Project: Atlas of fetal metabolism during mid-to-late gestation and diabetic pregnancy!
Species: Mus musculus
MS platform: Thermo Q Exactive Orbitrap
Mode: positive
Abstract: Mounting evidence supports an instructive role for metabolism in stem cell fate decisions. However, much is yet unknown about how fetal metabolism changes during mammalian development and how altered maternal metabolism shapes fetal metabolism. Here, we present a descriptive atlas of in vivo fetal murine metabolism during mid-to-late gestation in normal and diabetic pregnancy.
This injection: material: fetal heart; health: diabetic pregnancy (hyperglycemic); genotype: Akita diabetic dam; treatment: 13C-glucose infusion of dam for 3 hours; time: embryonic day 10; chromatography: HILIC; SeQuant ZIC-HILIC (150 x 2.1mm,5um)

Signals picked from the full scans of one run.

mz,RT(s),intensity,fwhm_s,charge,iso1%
183.0975,420,7.8e4,16,-,-
188.1037,420,7.1e4,22,-,-
216.0874,420,7.0e4,25,-,-
220.0647,420,6.4e4,21,-,-
161.0926,420,6.3e4,22,-,-
669.1815,420,5.9e4,25,-,-
296.0983,420,5.4e4,25,-,-
218.1030,420,4.6e4,25,-,-
228.1237,420,4.2e4,73,-,-
195.0885,420,3.9e4,47,-,-
246.1344,420,3.7e4,51,-,-
316.1517,420,3.6e4,31,-,-
156.9845,420,3.2e4,21,-,-
535.2077,420,3.1e4,18,-,-
304.1009,423,3.0e5,15,-,-
191.1033,423,2.9e5,15,-,-
202.0690,423,2.7e5,15,-,-
440.0623,423,2.3e5,12,-,-
383.1168,423,2.2e5,19,1,28
307.0270,423,2.0e5,22,-,-
120.0707,423,1.8e5,15,-,-
233.0639,423,1.6e5,15,-,-
231.0987,423,1.5e5,47,-,-
215.0668,423,1.4e5,28,-,-
303.1227,423,1.3e5,12,-,-
212.0151,423,1.2e5,25,-,-
135.0671,423,1.2e5,25,-,-
247.1408,423,1.2e5,25,-,-
330.1400,423,1.1e5,37,-,-
121.0633,423,1.0e5,12,-,-
212.0634,423,9.9e4,60,-,-
360.1508,423,9.2e4,12,-,-
404.1036,423,9.1e4,12,-,-
176.0923,423,9.1e4,25,-,-
206.0463,423,8.7e4,15,-,-
294.1188,423,7.1e4,18,-,-
120.0480,423,6.2e4,19,-,-
198.0437,423,6.2e4,12,-,-
237.1082,423,5.7e4,25,-,-
212.1171,423,5.6e4,63,-,-
